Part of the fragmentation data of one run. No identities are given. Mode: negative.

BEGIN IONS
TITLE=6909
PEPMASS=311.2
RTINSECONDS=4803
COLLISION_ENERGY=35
170.0 24
171.1 28
183.1 999
184.1 61
197.0 38
198.1 26
210.5 27
212.0 23
237.2 33
240.2 31
243.2 29
247.3 78
249.2 85
251.2 27
253.3 58
267.3 164
269.2 33
282.3 21
293.2 748
293.9 33
311.2 166
END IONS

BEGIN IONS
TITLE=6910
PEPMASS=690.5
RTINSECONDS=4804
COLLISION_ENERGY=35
299.3 315
331.8 96
488.2 213
496.2 176
530.2 182
581.2 90
582.0 838
598.9 199
620.4 234
628.2 127
644.5 450
646.2 77
672.4 999
681.3 469
END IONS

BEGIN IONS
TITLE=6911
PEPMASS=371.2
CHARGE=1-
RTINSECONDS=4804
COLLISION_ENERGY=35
185.4 28
227.3 25
229.1 21
301.3 28
325.2 31
327.0 50
335.3 73
339.2 31
353.2 999
355.3 75
365.2 28
END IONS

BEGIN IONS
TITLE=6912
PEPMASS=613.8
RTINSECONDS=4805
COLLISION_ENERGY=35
221.2 134
265.9 181
342.2 155
359.2 425
386.1 200
431.6 213
433.2 182
467.1 233
480.4 240
510.2 214
511.1 445
519.0 259
545.1 660
551.8 782
553.1 894
559.0 188
566.8 383
567.6 369
568.6 106
570.9 67
575.0 174
577.2 999
578.4 378
595.6 707
596.3 885
598.9 308
END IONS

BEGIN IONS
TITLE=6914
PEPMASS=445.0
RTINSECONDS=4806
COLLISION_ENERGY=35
381.1 999
401.2 26
END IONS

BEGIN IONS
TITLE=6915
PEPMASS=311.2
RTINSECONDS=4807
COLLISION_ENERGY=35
170.0 64
183.0 999
184.1 84
185.2 32
197.1 79
198.0 45
205.0 23
211.3 41
212.1 22
225.1 62
231.1 23
241.3 25
243.1 24
247.4 35
249.3 143
253.1 20
265.4 37
267.3 167
275.2 22
283.3 30
293.3 606
311.3 141
END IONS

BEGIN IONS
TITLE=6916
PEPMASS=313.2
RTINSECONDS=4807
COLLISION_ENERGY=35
93.1 25
171.0 26
175.4 35
183.2 41
185.1 87
197.2 43
199.3 63
213.2 51
227.4 32
233.2 24
241.2 51
251.3 271
253.3 65
265.1 30
267.3 58
268.6 64
269.3 252
270.1 71
270.9 36
277.4 48
278.2 28
285.3 81
293.1 90
295.3 999
297.3 165
END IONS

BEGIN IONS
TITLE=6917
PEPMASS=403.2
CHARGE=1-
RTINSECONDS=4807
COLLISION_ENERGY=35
124.7 25
126.7 50
145.2 39
148.8 52
154.0 110
172.3 31
237.0 66
253.4 44
266.7 45
287.7 105
292.9 75
303.4 213
306.7 162
309.1 53
313.1 39
330.0 48
339.4 321
357.0 915
357.6 47
359.1 238
359.9 221
367.0 260
368.0 92
371.8 49
385.0 999
386.0 168
387.4 298
397.0 72
END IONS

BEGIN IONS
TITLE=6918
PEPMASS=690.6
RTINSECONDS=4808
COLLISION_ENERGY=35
219.1 112
286.2 141
305.2 350
311.1 96
323.7 191
329.7 226
338.1 193
418.7 613
425.8 96
477.3 129
517.0 267
518.1 193
521.8 386
546.2 547
563.0 246
581.3 999
582.1 908
586.1 218
604.9 104
644.4 112
646.3 779
646.9 249
654.4 461
667.7 218
672.6 342
673.5 149
690.6 275
END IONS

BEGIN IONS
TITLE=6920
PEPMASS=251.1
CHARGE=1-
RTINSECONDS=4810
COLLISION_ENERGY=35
93.1 28
109.1 47
155.1 60
169.1 36
179.2 63
183.4 49
193.2 50
195.1 79
205.3 20
207.0 768
208.1 41
209.2 162
214.9 34
222.5 105
223.3 134
233.1 248
251.1 999
END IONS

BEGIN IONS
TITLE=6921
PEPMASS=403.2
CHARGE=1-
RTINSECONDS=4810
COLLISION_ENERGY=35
172.9 68
204.8 28
213.2 51
221.2 21
234.9 28
239.0 62
269.1 120
311.0 28
330.0 89
334.9 40
339.2 431
341.2 118
347.9 72
357.0 999
359.4 144
361.3 45
365.1 21
367.3 78
368.6 47
369.4 55
381.3 49
385.3 819
386.0 25
388.1 53
393.7 81
END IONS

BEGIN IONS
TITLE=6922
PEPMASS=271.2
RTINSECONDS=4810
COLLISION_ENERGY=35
111.1 27
128.9 31
191.2 45
193.6 33
195.2 93
198.5 29
205.1 41
209.1 166
212.9 57
221.2 33
223.2 43
225.3 365
227.2 341
228.1 25
228.9 141
238.3 26
239.1 29
243.2 70
251.2 62
253.2 999
255.2 52
256.2 29
END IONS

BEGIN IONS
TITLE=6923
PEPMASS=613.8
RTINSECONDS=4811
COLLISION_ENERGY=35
287.5 543
315.2 218
325.4 171
351.0 210
368.2 213
374.3 210
387.3 205
391.2 194
411.5 173
422.3 157
478.4 186
495.0 229
496.0 189
517.4 225
541.4 205
546.2 133
553.2 236
565.9 496
567.2 554
568.1 380
577.4 709
583.1 688
590.8 270
593.1 196
593.8 999
595.4 353
596.3 358
599.9 131
END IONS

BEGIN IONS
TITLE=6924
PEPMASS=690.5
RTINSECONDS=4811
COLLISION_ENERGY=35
256.6 176
279.3 143
406.0 126
471.4 125
530.6 85
550.7 439
570.6 191
572.3 194
582.4 542
587.2 204
595.2 92
621.7 100
623.0 613
634.9 77
644.5 453
654.2 999
672.7 334
END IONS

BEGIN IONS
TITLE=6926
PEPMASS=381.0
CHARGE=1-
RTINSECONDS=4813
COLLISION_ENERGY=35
118.9 425
169.0 999
181.0 49
199.3 72
219.9 209
231.0 994
245.3 137
267.1 65
280.2 60
296.1 65
297.6 65
309.4 217
312.1 117
313.7 51
335.3 72
336.5 378
337.3 124
339.4 126
343.1 82
344.2 93
344.9 84
346.4 44
347.1 49
361.2 122
363.1 763
370.0 60
375.4 87
381.1 184
END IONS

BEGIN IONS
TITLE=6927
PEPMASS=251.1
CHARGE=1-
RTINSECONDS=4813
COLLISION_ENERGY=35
92.8 42
95.0 58
109.1 32
123.0 56
126.4 29
151.0 34
157.1 61
165.1 25
169.1 30
179.3 24
181.1 53
183.0 49
193.2 109
195.2 98
205.0 86
207.1 381
208.2 25
209.2 325
212.9 26
214.9 103
216.0 39
217.1 24
220.1 32
221.6 89
222.2 68
223.2 24
233.2 274
251.2 999
END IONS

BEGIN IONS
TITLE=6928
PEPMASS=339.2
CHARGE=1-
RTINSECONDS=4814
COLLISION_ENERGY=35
183.0 287
184.1 41
197.1 22
197.8 25
253.1 33
267.5 27
268.3 24
271.2 27
275.3 24
277.1 28
295.3 61
321.2 999
322.0 30
323.3 211
339.4 30
END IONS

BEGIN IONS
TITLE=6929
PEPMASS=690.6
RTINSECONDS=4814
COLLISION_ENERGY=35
295.6 318
447.3 198
480.8 135
537.7 224
562.2 112
581.0 458
582.2 388
596.4 160
609.1 508
622.7 402
644.0 450
645.4 267
646.4 469
655.6 81
662.8 112
671.7 80
690.2 430
690.8 999
END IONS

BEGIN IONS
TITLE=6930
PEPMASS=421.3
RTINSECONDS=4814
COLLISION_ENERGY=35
129.1 56
205.0 27
237.1 35
241.3 61
255.2 91
266.9 28
269.2 83
275.0 104
292.9 25
316.8 84
321.5 52
325.2 336
329.3 107
337.4 148
339.3 181
341.3 87
343.5 25
353.3 136
357.4 999
359.0 30
374.9 268
375.9 293
377.6 230
385.4 116
391.1 32
403.3 733
404.4 152
411.9 79
END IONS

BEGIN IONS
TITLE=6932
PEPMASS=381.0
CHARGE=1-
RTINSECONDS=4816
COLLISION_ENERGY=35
119.0 763
169.0 679
171.1 42
181.2 105
223.0 36
227.2 55
231.1 646
242.0 76
252.3 35
255.2 94
257.3 106
283.4 47
291.1 44
313.1 125
321.3 55
327.0 76
335.2 36
337.0 135
338.4 113
342.2 40
343.7 107
345.6 101
362.7 321
363.4 999
365.4 265
367.0 56
375.4 42
381.1 175
END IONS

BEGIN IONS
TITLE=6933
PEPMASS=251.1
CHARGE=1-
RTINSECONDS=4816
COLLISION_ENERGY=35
106.1 34
130.1 43
133.1 20
139.9 26
155.0 76
181.3 21
183.1 51
195.3 93
205.0 60
206.6 320
207.3 268
207.9 39
209.2 192
212.8 29
214.9 105
222.1 114
223.2 66
233.1 309
235.3 28
251.1 999
END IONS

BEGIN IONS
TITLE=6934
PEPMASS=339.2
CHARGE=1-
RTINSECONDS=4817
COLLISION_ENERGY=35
183.1 255
184.0 63
197.1 39
271.1 51
295.2 52
311.2 25
321.3 999
323.2 165
END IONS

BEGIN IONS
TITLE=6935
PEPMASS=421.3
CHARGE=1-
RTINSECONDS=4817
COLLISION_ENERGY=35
162.9 50
201.3 52
241.5 47
266.1 45
269.1 49
283.3 150
321.2 43
322.1 37
325.3 377
327.3 40
331.5 82
332.8 117
339.3 706
341.3 75
353.0 95
357.3 999
359.6 43
371.2 71
375.0 773
376.1 45
377.4 152
379.2 98
386.0 44
401.0 76
403.1 920
404.3 132
405.5 45
415.8 50
END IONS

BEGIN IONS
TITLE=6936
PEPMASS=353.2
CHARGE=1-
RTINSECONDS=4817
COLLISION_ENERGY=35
196.9 23
205.3 37
241.3 25
257.3 22
259.2 164
277.4 40
285.2 31
305.2 42
307.1 24
309.1 43
311.2 74
317.3 43
325.3 32
335.3 999
337.2 228
338.4 30
END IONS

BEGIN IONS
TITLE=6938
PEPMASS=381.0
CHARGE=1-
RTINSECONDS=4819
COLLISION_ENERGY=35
118.9 638
169.0 890
231.1 685
232.0 96
239.3 121
241.2 92
281.4 70
287.6 70
293.5 138
295.6 201
305.4 128
308.0 134
311.9 126
313.4 132
323.2 189
329.3 175
333.5 87
335.2 298
336.3 100
337.8 462
341.2 120
345.6 91
351.8 78
357.2 101
363.2 999
363.8 104
376.3 71
381.2 285
END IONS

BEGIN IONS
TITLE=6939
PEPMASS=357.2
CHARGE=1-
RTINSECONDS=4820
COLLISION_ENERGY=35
229.0 21
257.2 26
271.2 37
285.3 43
313.0 34
321.5 23
323.3 89
339.3 999
340.3 26
341.4 220
END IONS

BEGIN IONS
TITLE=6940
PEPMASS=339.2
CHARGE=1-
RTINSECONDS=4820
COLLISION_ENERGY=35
183.0 287
184.0 73
197.0 41
211.2 20
253.7 30
271.1 25
295.1 44
321.3 999
322.1 64
323.2 124
END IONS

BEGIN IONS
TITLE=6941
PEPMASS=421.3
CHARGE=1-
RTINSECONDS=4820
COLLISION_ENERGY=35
153.1 83
225.1 37
235.3 34
237.1 49
240.2 41
265.3 69
325.3 306
331.4 42
337.2 126
339.3 374
341.4 81
353.2 185
357.4 999
363.0 52
365.7 76
369.6 49
375.1 323
377.0 236
378.1 43
379.0 125
381.2 49
385.4 173
386.3 39
389.0 53
390.3 91
401.5 56
403.4 645
405.3 128
END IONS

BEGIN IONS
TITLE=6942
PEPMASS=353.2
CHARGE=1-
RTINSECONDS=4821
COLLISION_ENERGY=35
138.9 20
173.0 22
183.2 20
259.3 284
277.2 24
309.2 91
317.1 64
335.3 999
335.9 22
337.3 382
END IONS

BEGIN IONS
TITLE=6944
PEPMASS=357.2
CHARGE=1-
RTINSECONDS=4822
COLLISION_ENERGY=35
229.1 29
255.4 24
271.1 36
297.2 27
313.3 25
323.2 86
339.3 999
341.3 130
END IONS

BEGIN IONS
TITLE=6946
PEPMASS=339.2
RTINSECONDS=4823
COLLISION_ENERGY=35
183.1 209
184.1 47
197.1 43
267.2 22
295.4 32
303.0 23
311.4 35
321.3 999
322.3 35
323.3 187
339.3 41
END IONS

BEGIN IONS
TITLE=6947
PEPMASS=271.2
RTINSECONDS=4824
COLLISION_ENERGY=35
94.8 27
130.1 35
154.9 23
171.2 96
193.0 42
197.0 50
199.1 20
200.3 31
207.0 26
209.2 162
225.2 207
227.1 493
229.1 127
235.1 65
235.8 54
243.0 26
251.5 29
253.2 999
255.1 319
END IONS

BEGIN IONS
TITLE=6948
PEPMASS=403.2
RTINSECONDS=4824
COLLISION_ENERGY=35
120.1 70
128.9 77
152.8 80
157.1 64
171.3 66
175.2 80
179.4 113
197.0 277
202.8 134
204.8 115
260.1 77
313.3 115
315.4 81
329.2 120
331.4 98
339.4 478
345.5 81
357.1 999
359.0 374
359.7 100
361.1 64
367.3 205
377.2 370
384.7 185
385.3 749
386.0 58
387.4 390
403.0 86
END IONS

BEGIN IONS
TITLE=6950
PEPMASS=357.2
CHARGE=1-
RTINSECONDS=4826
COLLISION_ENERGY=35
185.0 28
243.1 38
271.2 36
285.2 21
297.3 21
313.3 34
321.7 21
323.3 100
339.4 999
341.2 123
END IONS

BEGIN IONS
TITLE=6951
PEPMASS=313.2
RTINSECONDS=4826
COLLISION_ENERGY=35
127.1 54
132.2 21
141.1 27
151.0 38
155.3 28
167.2 25
183.1 38
185.1 114
187.1 28
197.3 45
199.1 51
211.1 34
226.6 47
229.3 26
251.4 312
253.1 200
267.1 145
269.2 501
271.1 61
274.9 22
277.5 34
285.4 22
293.4 24
295.2 999
296.1 24
297.3 127
311.1 21
313.1 49
END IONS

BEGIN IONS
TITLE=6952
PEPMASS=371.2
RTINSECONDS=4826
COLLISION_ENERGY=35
241.3 51
259.2 21
283.3 39
285.3 29
297.3 27
301.1 24
325.2 50
327.2 94
335.4 95
351.1 27
353.2 999
355.4 34
END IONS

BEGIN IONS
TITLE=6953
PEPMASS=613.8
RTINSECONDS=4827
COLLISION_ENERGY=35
282.0 159
296.3 411
297.3 90
350.3 120
359.4 89
378.2 106
383.3 83
410.4 506
424.9 144
431.1 105
443.8 89
466.0 97
487.3 159
521.1 113
529.5 358
549.9 570
554.1 480
559.8 225
566.9 218
568.1 475
568.7 97
577.1 120
584.5 534
595.3 999
596.2 759
END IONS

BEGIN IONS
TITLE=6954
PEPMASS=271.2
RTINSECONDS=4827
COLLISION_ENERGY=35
97.0 85
108.9 56
111.0 49
117.0 29
125.2 40
128.1 85
129.9 55
157.0 44
169.2 50
171.1 53
193.1 25
207.2 31
209.1 127
225.3 79
227.2 768
229.0 210
235.5 20
239.1 72
241.5 53
242.9 70
251.3 35
253.1 999
255.3 110
271.5 86
END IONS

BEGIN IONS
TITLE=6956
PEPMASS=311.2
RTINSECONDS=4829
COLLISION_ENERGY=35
171.1 24
183.0 999
184.1 128
196.9 175
198.1 108
199.2 20
211.0 74
225.1 43
226.2 65
227.3 31
239.3 93
247.3 50
248.5 44
249.4 25
253.2 33
255.1 23
267.1 284
269.2 42
293.3 645
294.0 27
311.2 189
END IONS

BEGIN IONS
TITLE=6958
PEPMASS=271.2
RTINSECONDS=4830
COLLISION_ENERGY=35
92.9 74
96.8 28
155.1 215
177.1 39
183.1 37
188.9 22
197.0 21
199.4 26
201.0 28
207.0 47
209.2 275
211.1 49
215.1 39
225.1 377
227.2 230
229.1 51
233.4 38
235.2 138
243.2 118
253.2 999
255.1 298
256.1 55
END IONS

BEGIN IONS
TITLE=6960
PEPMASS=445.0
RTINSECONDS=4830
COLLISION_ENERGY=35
245.0 51
328.9 25
354.4 55
373.4 28
381.0 999
386.2 24
388.4 44
390.4 31
399.5 21
401.3 57
408.4 34
409.3 61
426.2 47
427.1 225
END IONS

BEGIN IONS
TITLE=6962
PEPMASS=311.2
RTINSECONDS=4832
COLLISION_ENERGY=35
170.0 77
183.0 999
184.0 179
197.1 82
198.1 114
211.1 38
234.9 22
239.1 34
243.1 20
247.3 93
249.3 65
253.4 36
254.1 22
265.2 21
267.3 277
293.2 678
295.4 29
311.3 197
END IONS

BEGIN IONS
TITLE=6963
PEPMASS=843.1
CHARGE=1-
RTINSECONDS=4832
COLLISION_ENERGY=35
296.9 330
337.8 202
400.8 224
498.8 122
553.2 100
556.1 220
584.9 586
644.4 159
657.3 184
696.3 241
715.3 317
747.0 542
752.5 161
791.2 160
799.3 97
806.4 999
824.4 359
825.2 112
840.8 371
843.4 235
END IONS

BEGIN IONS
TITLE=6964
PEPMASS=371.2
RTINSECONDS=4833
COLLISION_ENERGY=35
243.1 32
277.3 52
285.2 48
287.4 25
299.2 23
303.2 23
325.2 35
327.0 80
335.4 50
343.4 32
353.3 999
355.4 50
END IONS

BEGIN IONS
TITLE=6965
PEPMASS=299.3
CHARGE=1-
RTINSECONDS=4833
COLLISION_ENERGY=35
155.8 34
157.1 21
171.3 46
181.1 23
185.1 56
211.3 41
213.2 23
227.6 50
237.2 447
239.3 29
243.2 28
251.2 66
253.4 159
255.3 349
256.4 125
262.1 124
263.7 142
269.3 27
271.3 137
277.5 61
279.0 130
281.2 999
282.0 57
283.2 149
284.1 21
END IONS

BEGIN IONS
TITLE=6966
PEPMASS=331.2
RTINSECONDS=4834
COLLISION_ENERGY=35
251.4 35
268.2 23
287.2 46
295.4 30
297.2 22
313.3 999
315.3 57
END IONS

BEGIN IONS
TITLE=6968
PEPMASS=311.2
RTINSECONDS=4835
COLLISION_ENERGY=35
99.0 20
170.0 48
183.0 999
183.9 198
185.0 21
197.1 54
198.0 73
212.2 27
217.2 47
224.9 25
226.0 39
239.2 58
240.3 51
243.2 53
247.2 60
249.2 127
253.1 48
267.3 97
268.6 23
269.4 35
283.3 22
293.2 499
295.2 36
311.2 205
END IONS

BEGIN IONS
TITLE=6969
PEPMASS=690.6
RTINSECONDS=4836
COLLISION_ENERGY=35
348.2 135
355.0 147
420.4 194
436.9 76
478.3 65
486.7 123
492.4 430
514.4 107
523.3 164
550.3 190
578.3 118
581.3 471
582.2 999
583.4 38
610.6 112
621.6 69
642.4 72
645.3 156
646.4 361
647.1 122
654.3 322
672.2 303
673.5 99
674.6 272
675.9 87
END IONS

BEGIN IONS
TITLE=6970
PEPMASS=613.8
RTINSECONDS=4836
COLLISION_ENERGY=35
267.1 324
295.4 331
299.0 133
318.2 280
369.1 143
378.8 147
424.0 309
441.3 189
443.2 440
445.5 320
499.2 135
524.8 235
525.5 440
529.2 485
539.4 487
546.2 275
551.1 271
552.3 224
553.2 307
559.2 456
560.6 278
567.6 999
568.4 220
570.2 216
577.3 135
585.0 134
595.2 730
596.2 180
END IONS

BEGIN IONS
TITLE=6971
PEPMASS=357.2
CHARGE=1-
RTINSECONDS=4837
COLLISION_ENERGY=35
147.0 20
303.0 53
313.3 87
314.3 23
323.5 22
341.4 999
342.5 35
343.5 77
END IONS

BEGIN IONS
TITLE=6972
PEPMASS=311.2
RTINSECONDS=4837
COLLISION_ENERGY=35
143.1 20
170.0 28
183.0 999
184.0 226
197.0 100
198.0 108
209.0 27
211.2 28
212.1 21
225.0 81
226.0 32
247.3 29
249.2 134
253.2 40
267.3 235
269.3 21
283.3 73
293.3 739
311.4 124
END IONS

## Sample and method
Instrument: LTQ-FT (Thermo Fisher Scientific)
Sample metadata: a blank or control run
Title: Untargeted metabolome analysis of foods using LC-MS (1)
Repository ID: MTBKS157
